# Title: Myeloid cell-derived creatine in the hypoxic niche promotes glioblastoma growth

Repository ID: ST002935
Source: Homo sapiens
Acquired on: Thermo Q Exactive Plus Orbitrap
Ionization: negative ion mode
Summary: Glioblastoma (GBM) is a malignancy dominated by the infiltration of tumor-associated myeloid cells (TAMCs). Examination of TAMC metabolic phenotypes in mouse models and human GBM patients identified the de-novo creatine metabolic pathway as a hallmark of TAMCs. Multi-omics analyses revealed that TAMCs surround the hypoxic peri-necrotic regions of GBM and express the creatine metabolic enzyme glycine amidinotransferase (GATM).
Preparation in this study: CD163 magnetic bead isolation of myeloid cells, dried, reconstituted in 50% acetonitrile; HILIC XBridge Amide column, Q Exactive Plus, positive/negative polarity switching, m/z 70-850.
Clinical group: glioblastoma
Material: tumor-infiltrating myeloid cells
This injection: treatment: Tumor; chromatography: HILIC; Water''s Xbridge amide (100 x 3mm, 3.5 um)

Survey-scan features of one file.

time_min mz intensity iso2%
2.17 131.957 2.1e4 -
2.17 320.997 2.0e4 -
2.17 91.031 1.9e4 -
2.20 143.054 3.1e4 -
2.20 196.984 2.5e4 -
2.20 312.927 2.3e4 -
2.20 171.077 2.1e4 -
2.24 98.025 1.0e5 -
2.24 156.986 4.1e4 -
2.24 178.978 2.8e4 -
2.24 159.103 1.5e4 -
2.27 156.998 1.3e5 -
2.27 167.837 2.3e4 -
2.27 223.082 1.5e4 -
2.30 213.015 8.9e4 -
2.30 120.020 2.9e4 -
2.30 94.030 2.7e4 -
2.30 112.896 2.6e4 -
2.30 118.030 2.6e4 -
2.30 198.976 2.6e4 -
2.30 184.832 2.3e4 -
2.33 100.040 1.9e4 -
2.33 290.936 1.5e4 -
2.36 328.960 3.7e4 -
2.36 230.923 3.6e4 -
2.36 146.046 2.7e4 -
2.36 343.286 2.3e4 -
2.36 146.025 2.0e4 -
2.36 311.296 1.8e4 -
2.36 125.043 1.5e4 -
2.40 119.020 3.3e4 -
2.40 151.051 2.6e4 -
2.40 174.004 2.3e4 -
2.40 192.967 2.3e4 -
2.40 123.902 1.8e4 -
2.40 113.049 1.8e4 -
2.43 196.025 9.8e4 -
2.43 141.011 3.5e4 -
2.43 232.925 2.7e4 -
2.46 156.984 5.2e4 -
2.46 131.071 3.4e4 -
2.46 330.956 2.0e4 -
2.46 418.018 1.9e4 -
2.49 119.001 7.2e4 -
2.49 120.057 2.9e4 -
2.52 335.052 2.9e4 -
2.52 313.931 2.7e4 -
2.55 122.025 4.9e4 -
2.55 115.077 2.2e4 -
2.55 327.114 1.8e4 -
2.55 196.994 1.5e4 -
2.59 489.278 6.2e4 -
2.59 298.943 4.2e4 -
2.59 352.946 3.5e4 -
2.59 61.031 1.3e4 -
2.62 119.082 3.5e4 -
2.62 72.993 3.0e4 -
2.62 119.013 1.5e4 -
2.65 239.067 1.1e5 -
2.65 119.050 3.6e4 -
2.65 126.031 3.1e4 -
2.65 133.051 2.0e4 -
2.68 116.929 1.4e5 -
2.68 105.960 7.8e4 -
2.68 136.892 5.7e4 -
2.68 60.020 4.9e4 -
2.68 277.007 3.0e4 -
2.68 171.066 2.5e4 -
2.71 485.069 1.1e5 -
2.71 485.283 7.4e4 -
2.71 269.249 2.8e4 -
2.71 220.996 2.3e4 -
2.71 122.043 2.1e4 -
2.71 87.020 2.1e4 -
2.71 130.059 1.6e4 -
2.74 319.159 1.5e5 -
2.74 279.164 1.3e5 -
2.74 293.179 1.3e5 -
2.74 564.346 1.1e5 -
2.74 118.989 4.2e4 -
2.74 157.062 1.8e4 -
2.78 315.075 1.4e5 -
2.78 301.052 5.4e4 -
2.78 167.038 4.8e4 -
2.78 119.021 3.5e4 -
2.78 99.009 2.6e4 -
2.78 60.005 2.2e4 -
2.78 117.929 1.5e4 -
2.81 241.057 1.5e5 -
2.81 223.028 1.5e5 -
2.81 91.022 4.9e4 -
2.81 104.035 2.9e4 -
2.84 596.335 9.7e4 -
2.84 305.179 5.0e4 -
2.84 243.028 4.7e4 -
2.84 66.010 2.6e4 -
2.93 158.939 1.3e5 -
2.93 148.062 1.1e5 -
2.93 113.036 6.4e4 -
2.97 161.046 1.3e5 -
